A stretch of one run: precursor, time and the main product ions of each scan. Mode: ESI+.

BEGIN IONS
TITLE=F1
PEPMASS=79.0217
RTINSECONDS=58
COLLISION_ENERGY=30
61.0113 22
62.0191 6
62.9905 2
63.9984 54
79.0218 100
END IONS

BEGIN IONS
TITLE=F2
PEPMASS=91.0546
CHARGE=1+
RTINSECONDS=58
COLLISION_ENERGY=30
65.0392 15
91.0547 100
END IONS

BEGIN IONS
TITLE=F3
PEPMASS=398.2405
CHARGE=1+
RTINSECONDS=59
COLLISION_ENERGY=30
398.2411 100
END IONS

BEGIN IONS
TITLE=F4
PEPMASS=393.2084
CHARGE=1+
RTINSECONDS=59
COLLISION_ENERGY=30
376.2590 38
393.2090 100
END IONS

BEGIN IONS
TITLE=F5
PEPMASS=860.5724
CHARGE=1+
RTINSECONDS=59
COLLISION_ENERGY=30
91.0547 52
106.0655 4
181.1011 11
198.1277 100
END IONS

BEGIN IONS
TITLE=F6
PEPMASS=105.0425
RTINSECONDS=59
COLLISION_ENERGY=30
79.0548 84
105.0447 100
END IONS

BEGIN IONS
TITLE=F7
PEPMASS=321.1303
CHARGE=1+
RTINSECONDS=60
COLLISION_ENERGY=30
187.0572 1
321.1305 100
END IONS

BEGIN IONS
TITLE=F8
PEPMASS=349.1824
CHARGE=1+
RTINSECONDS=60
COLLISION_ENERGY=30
349.1827 100
END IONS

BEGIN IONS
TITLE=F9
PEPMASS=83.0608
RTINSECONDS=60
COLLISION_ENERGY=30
55.0549 1
56.0501 3
83.0609 100
END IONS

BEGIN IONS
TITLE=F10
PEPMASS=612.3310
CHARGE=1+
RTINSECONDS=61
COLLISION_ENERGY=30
91.0547 38
106.0654 3
181.1010 8
198.1276 100
END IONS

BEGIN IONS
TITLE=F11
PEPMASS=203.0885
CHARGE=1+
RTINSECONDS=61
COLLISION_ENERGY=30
86.0969 7
115.9540 1
203.0887 100
END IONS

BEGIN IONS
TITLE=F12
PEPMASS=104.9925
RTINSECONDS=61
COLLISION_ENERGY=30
61.0848 100
68.9846 94
79.0549 89
END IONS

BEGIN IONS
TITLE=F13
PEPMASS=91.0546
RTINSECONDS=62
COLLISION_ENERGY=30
65.0392 14
91.0547 100
END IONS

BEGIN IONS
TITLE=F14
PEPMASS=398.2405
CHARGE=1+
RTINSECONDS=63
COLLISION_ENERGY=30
398.2408 100
END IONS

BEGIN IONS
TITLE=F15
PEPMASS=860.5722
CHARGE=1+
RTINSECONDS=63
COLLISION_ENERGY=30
91.0547 54
106.0654 4
181.1010 11
198.1276 100
END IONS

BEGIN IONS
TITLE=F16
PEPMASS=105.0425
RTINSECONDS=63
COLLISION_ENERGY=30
64.9228 75
79.0547 100
83.0294 78
END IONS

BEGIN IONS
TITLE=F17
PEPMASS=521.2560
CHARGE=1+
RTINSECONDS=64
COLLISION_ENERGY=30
89.0601 1
133.0858 1
148.0037 2
521.2564 100
END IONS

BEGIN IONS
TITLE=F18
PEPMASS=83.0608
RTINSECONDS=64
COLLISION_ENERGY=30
55.0549 1
56.0501 4
83.0609 100
END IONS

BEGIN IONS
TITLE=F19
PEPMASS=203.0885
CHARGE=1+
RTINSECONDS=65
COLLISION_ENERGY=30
86.0969 3
203.0888 100
END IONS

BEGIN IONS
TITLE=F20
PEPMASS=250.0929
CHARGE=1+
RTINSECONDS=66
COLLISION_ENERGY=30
136.0617 100
250.0931 11
END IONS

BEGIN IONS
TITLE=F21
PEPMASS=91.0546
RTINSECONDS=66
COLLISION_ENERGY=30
65.0392 15
91.0547 100
END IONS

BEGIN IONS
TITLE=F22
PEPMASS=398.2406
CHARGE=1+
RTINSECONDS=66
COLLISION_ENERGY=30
398.2409 100
END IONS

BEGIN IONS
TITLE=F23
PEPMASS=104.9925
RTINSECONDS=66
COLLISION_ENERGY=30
69.9046 100
79.0546 98
END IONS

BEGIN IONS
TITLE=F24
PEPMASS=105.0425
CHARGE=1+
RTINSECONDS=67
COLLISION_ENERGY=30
53.0164 100
53.9080 80
95.8733 93
100.0538 84
END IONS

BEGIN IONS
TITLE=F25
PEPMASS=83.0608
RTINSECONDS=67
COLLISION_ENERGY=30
55.0548 1
56.0501 3
83.0608 100
END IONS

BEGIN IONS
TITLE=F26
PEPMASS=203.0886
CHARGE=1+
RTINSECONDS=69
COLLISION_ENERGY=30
203.0888 100
END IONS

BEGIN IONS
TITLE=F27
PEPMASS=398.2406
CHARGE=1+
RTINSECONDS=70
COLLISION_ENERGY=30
398.2411 100
END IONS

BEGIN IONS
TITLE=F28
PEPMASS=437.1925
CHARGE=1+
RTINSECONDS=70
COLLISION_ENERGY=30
303.1197 2
437.1925 100
END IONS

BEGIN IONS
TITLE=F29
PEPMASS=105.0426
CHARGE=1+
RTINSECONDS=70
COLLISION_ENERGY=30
105.0699 100
105.1103 90
END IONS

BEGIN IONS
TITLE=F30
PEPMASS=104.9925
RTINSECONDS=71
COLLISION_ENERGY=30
60.0814 41
61.0847 100
70.9010 36
71.0947 31
79.0548 66
79.8882 27
85.8878 29
96.9877 31
103.0546 56
END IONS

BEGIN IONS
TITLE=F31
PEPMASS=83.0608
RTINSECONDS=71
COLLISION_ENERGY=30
55.0548 1
56.0501 4
83.0609 100
END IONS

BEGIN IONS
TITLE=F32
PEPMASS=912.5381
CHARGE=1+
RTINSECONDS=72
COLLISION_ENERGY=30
136.0617 88
250.0931 100
END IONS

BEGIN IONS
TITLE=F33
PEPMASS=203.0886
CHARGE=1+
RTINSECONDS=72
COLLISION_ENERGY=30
203.0888 100
END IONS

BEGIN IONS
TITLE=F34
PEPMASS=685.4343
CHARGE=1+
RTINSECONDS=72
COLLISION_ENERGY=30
670.4130 1
685.4349 100
END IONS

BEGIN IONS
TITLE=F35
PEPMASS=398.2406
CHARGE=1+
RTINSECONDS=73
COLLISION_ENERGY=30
398.2408 100
END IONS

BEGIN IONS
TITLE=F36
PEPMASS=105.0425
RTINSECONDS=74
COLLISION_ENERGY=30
83.0428 100
85.0747 92
END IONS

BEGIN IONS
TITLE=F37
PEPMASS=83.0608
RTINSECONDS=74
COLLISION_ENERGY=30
56.0501 4
83.0608 100
END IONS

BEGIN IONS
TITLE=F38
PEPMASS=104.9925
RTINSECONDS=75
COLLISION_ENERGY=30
79.0547 100
91.0072 76
END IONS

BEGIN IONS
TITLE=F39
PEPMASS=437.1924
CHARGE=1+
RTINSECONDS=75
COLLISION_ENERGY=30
303.1198 2
437.1929 100
END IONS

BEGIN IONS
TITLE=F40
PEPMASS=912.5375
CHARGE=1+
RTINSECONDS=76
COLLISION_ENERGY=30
136.0617 87
250.0931 100
END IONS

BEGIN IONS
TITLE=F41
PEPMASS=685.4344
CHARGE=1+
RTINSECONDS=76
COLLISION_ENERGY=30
670.4091 1
685.4344 100
END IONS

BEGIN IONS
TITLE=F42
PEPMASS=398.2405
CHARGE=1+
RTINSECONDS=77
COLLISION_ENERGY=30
398.2410 100
398.4340 1
END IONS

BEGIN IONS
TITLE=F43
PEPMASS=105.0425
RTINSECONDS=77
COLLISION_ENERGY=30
55.2792 100
79.1760 96
84.2581 96
92.4821 91
END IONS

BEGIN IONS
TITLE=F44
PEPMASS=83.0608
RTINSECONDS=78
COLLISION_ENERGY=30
56.0501 5
83.0609 100
END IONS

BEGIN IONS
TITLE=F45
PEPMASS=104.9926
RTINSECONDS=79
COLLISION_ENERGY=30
60.0228 79
60.0814 87
71.9390 100
100.9517 87
END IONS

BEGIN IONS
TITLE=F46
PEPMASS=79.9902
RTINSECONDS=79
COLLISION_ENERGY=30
53.0393 100
63.0861 30
END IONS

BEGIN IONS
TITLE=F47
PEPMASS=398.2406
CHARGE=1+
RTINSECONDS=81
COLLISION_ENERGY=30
398.2410 100
398.4344 1
END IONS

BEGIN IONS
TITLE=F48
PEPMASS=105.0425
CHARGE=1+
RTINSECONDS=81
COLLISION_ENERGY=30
79.0545 78
85.8877 100
END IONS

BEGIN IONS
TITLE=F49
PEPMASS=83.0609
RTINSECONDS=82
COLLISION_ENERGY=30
55.0549 1
56.0501 6
83.0609 100
END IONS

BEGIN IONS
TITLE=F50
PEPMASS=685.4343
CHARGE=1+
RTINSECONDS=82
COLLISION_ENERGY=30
670.4124 1
685.4349 100
END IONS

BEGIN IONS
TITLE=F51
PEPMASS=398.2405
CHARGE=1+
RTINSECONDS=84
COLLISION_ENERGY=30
398.2409 100
398.4337 1
END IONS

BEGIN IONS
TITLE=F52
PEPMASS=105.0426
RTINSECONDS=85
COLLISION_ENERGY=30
62.0373 91
65.0897 87
86.9881 100
END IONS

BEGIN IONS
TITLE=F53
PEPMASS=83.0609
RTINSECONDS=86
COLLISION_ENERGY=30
56.0501 5
83.0609 100
END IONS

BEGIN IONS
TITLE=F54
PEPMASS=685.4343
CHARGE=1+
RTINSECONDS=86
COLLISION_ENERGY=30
670.4119 1
685.4346 100
END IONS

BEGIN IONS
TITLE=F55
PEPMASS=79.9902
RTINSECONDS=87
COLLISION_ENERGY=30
53.0392 100
59.0151 45
END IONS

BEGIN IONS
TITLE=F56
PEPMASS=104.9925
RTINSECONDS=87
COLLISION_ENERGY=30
52.1183 79
53.2758 100
54.3441 77
56.8694 92
58.8176 84
60.4442 81
62.2964 85
97.6423 89
END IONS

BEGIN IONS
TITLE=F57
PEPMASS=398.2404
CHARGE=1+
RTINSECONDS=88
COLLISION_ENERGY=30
398.2408 100
398.4341 1
END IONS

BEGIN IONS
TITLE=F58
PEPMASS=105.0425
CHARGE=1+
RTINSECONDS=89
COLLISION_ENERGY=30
52.2951 95
55.4307 81
63.7802 100
69.3241 99
82.0555 93
102.7986 93
END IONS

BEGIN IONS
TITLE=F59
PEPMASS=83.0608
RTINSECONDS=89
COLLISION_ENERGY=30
56.0501 5
83.0609 100
END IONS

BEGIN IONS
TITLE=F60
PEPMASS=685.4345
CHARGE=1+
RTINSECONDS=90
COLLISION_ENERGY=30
685.4351 100
END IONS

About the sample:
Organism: Mus musculus
Instrument: Thermo Q Exactive HF-X Orbitrap
This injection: material: Liver; genotype: wild type; treatment: fed (control); extract: acetonitrile/methanol/water 4/4/2; method: HILIC positive mode
Title: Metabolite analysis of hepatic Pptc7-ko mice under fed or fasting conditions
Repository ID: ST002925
